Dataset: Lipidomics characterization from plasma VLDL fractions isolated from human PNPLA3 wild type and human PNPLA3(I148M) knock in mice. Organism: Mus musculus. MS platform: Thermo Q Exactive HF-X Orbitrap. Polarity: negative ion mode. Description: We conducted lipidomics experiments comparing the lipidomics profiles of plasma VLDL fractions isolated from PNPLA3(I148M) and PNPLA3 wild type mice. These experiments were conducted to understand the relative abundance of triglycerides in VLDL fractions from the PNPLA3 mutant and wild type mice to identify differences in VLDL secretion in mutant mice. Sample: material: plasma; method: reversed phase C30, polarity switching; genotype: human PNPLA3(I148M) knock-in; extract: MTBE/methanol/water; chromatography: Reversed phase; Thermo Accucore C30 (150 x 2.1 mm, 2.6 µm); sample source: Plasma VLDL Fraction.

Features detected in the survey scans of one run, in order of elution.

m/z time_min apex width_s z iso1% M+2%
346.997 10.75 8.5e4 27 - - -
357.064 10.75 8.1e4 8 - - -
212.965 10.75 6.0e4 15 - - -
735.581 10.75 5.6e4 4 - - -
249.214 10.76 1.0e5 8 - - -
372.127 10.76 5.9e4 10 - - -
225.897 10.77 1.1e5 11 - - -
242.176 10.77 1.0e5 62 - - -
249.964 10.77 9.8e4 5 - - -
616.870 10.77 6.8e4 20 - - -
248.830 10.79 1.2e5 5 - - -
500.907 10.79 8.0e4 5 - - -
403.093 10.80 6.1e4 11 - - -
267.068 10.82 8.3e4 18 - - -
244.114 10.82 8.1e4 43 - - -
554.874 10.83 1.0e5 28 - - -
248.730 10.86 1.2e5 44 - - -
262.989 10.86 9.0e4 35 - - -
769.572 10.86 6.2e4 9 - - -
814.601 10.88 8.1e4 11 - - -
224.937 10.89 1.4e5 19 - - -
299.098 10.89 7.4e4 12 - - -
456.898 10.89 6.2e4 9 - - -
248.932 10.91 1.1e5 13 - - -
472.935 10.91 6.3e4 11 - - -
727.600 10.92 1.1e5 19 - - -
304.914 10.92 8.0e4 34 - - -
590.898 10.92 6.5e4 9 - - -
534.932 10.92 5.4e4 7 - - -
638.814 10.94 8.6e4 8 - - -
249.963 10.94 6.6e4 8 - - -
212.965 10.94 5.5e4 11 - - -
203.060 10.94 5.1e4 7 - - -
552.943 10.95 7.7e4 11 - - -
845.589 10.97 1.7e5 11 - - -
250.160 10.97 1.3e5 41 - - -
248.829 10.97 1.2e5 79 - - -
247.795 10.97 8.7e4 19 - - -
311.169 10.97 8.2e4 14 - - -
357.064 10.97 6.3e4 4 - - -
467.948 10.97 6.2e4 12 - - -
688.958 10.97 4.9e4 9 - - -
249.214 10.98 8.5e4 8 - - -
231.048 10.98 6.2e4 16 - - -
656.823 11.01 1.2e5 31 - - -
253.145 11.01 7.0e4 6 - - -
353.955 11.03 7.2e4 19 - - -
249.964 11.05 8.0e4 8 - - -
838.949 11.05 7.7e4 21 - - -
208.073 11.05 6.8e4 12 - - -
359.108 11.07 1.1e5 57 - - -
280.090 11.07 8.2e4 23 - - -
230.041 11.07 6.8e4 68 - - -
658.820 11.08 5.3e4 8 - - -
253.145 11.10 6.1e4 4 - - -
458.894 11.11 8.5e4 9 - - -
212.965 11.13 6.2e4 11 - - -
224.935 11.14 1.4e5 33 - - -
384.948 11.16 7.0e4 18 - - -
701.586 11.16 6.7e4 9 - - -
500.906 11.16 5.5e4 10 - - -
550.945 11.17 8.0e4 32 - - -
325.184 11.20 8.4e4 19 - - -
369.103 11.20 6.2e4 10 - - -
472.936 11.20 6.2e4 9 - - -
455.411 11.20 5.9e4 6 - - -
726.645 11.22 9.5e4 32 - - -
814.603 11.22 5.7e4 10 - - -
735.582 11.22 5.6e4 7 - - -
294.954 11.23 7.1e4 8 - - -
287.069 11.23 6.7e4 17 - - -
756.946 11.23 6.2e4 8 - - -
236.930 11.25 2.1e5 4 - - -
207.931 11.25 2.0e5 5 - - -
357.064 11.25 7.1e4 15 - - -
582.909 11.26 7.2e4 5 - - -
582.881 11.26 7.2e4 19 - - -
456.898 11.26 5.6e4 5 - - -
247.795 11.28 9.3e4 5 - - -
536.864 11.28 8.7e4 12 - - -
250.160 11.28 7.7e4 5 - - -
346.997 11.28 6.6e4 8 - - -
299.098 11.29 8.4e4 22 - - -
372.127 11.29 8.1e4 4 - - -
367.135 11.32 7.9e4 53 - - -
616.870 11.32 6.8e4 12 - - -
624.859 11.33 1.0e5 51 - - -
838.949 11.33 7.8e4 10 - - -
466.944 11.33 7.5e4 7 - - -
243.060 11.36 8.2e4 26 - - -
472.936 11.36 6.8e4 22 - - -
200.919 11.36 6.3e4 15 - - -
550.944 11.36 6.1e4 6 - - -
249.214 11.38 1.0e5 11 - - -
850.562 11.38 9.3e4 11 - - -
610.842 11.38 6.7e4 6 - - -
800.547 11.39 1.2e5 16 - - -
362.941 11.39 7.8e4 16 - - -
311.169 11.41 7.5e4 20 - - -
330.112 11.42 1.0e5 27 - - -
249.118 11.44 1.1e5 21 - - -
249.964 11.44 9.8e4 8 - - -
262.989 11.45 8.5e4 24 - - -
652.829 11.45 8.1e4 14 - - -
229.109 11.45 5.3e4 7 - - -
582.909 11.47 6.3e4 11 - - -
534.932 11.47 6.0e4 12 - - -
362.876 11.48 7.2e4 11 - - -
249.040 11.50 2.0e5 11 - - -
536.864 11.50 8.0e4 15 - - -
726.646 11.50 7.2e4 14 - - -
237.076 11.50 6.3e4 33 - - -
249.964 11.51 9.8e4 13 - - -
219.098 11.51 8.0e4 32 - - -
208.073 11.51 7.1e4 28 - - -
540.924 11.51 6.4e4 13 - - -
701.585 11.54 1.1e5 29 - - -
250.160 11.54 8.1e4 24 - - -
230.041 11.54 7.2e4 19 - - -
439.416 11.56 8.2e4 15 - - -
550.881 11.56 8.0e4 30 - - -
656.823 11.57 1.1e5 12 - - -
482.958 11.57 8.1e4 54 - - -
500.907 11.57 6.4e4 14 - - -
455.412 11.57 5.4e4 7 - - -
826.561 11.59 1.2e5 12 1 60 -
301.526 11.59 6.2e4 23 - - -
249.214 11.61 1.3e5 12 - - -
248.827 11.61 1.1e5 23 - - -
248.729 11.63 1.4e5 6 - - -
514.894 11.63 1.2e5 64 - - -
399.960 11.63 6.0e4 9 - - -
242.177 11.64 9.4e4 23 - - -
245.989 11.67 7.0e4 14 - - -
353.955 11.69 1.2e5 49 - - -
244.114 11.69 1.0e5 54 - - -
652.828 11.70 9.1e4 10 - - -
249.023 11.73 1.6e5 46 - - -
280.090 11.73 6.9e4 8 - - -
640.809 11.73 6.2e4 18 - - -
582.909 11.75 7.1e4 8 - - -
467.948 11.75 5.4e4 7 - - -
248.937 11.76 1.8e5 12 - - -
325.184 11.76 7.5e4 5 - - -
248.829 11.78 9.5e4 8 - - -
624.859 11.79 7.1e4 16 - - -
455.411 11.79 6.5e4 11 - - -
249.964 11.82 8.2e4 12 - - -
304.914 11.84 7.4e4 10 - - -
384.948 11.85 8.8e4 36 - - -
552.943 11.88 6.5e4 4 - - -
467.448 11.88 5.8e4 13 - - -
224.937 11.89 1.2e5 26 - - -
582.881 11.89 6.3e4 6 - - -
838.947 11.91 1.0e5 11 - - -
242.177 11.91 8.2e4 22 - - -
249.964 11.92 8.7e4 6 - - -
456.898 11.92 8.4e4 8 - - -
602.853 11.92 8.2e4 10 - - -
278.111 11.92 6.2e4 10 - - -
439.416 11.92 5.8e4 18 - - -
616.870 11.92 5.1e4 4 - - -
224.933 11.94 1.5e5 30 - - -
735.583 11.95 7.1e4 16 - - -
800.547 11.95 6.5e4 5 - - -
425.401 11.97 7.0e4 9 - - -
726.645 11.98 1.2e5 7 - - -
582.909 11.98 8.8e4 21 - - -
249.116 11.98 8.4e4 7 - - -
200.919 11.98 6.7e4 8 - - -
249.964 12.00 1.6e5 8 - - -
840.946 12.00 7.9e4 13 - - -
540.924 12.00 6.3e4 21 - - -
720.591 12.01 1.7e5 21 - - -
812.630 12.01 1.0e5 10 - - -
362.942 12.01 7.0e4 22 - - -
378.919 12.03 2.0e5 34 - - -
230.041 12.03 6.9e4 34 - - -
301.527 12.03 6.5e4 8 - - -
218.078 12.06 6.4e4 7 - - -
245.989 12.07 7.2e4 9 - - -
610.843 12.07 6.4e4 13 - - -
747.613 12.10 1.8e5 31 - - -
721.586 12.11 1.3e5 22 - - -
658.819 12.11 8.7e4 14 - - -
616.870 12.11 6.9e4 16 - - -
325.184 12.11 6.2e4 11 - - -
550.945 12.13 9.8e4 15 - - -
311.169 12.13 9.8e4 24 - - -
624.859 12.13 9.3e4 10 - - -
350.867 12.14 1.8e5 8 - - -
918.551 12.16 8.4e4 9 - - -
236.930 12.16 8.3e4 26 - - -
843.594 12.16 7.4e4 19 - - -
314.909 12.16 7.4e4 14 - - -
799.610 12.17 1.7e5 19 - - -
652.830 12.17 9.0e4 18 - - -
642.807 12.17 9.0e4 16 - - -
315.082 12.17 7.7e4 9 - - -
753.543 12.20 1.0e5 7 - - -
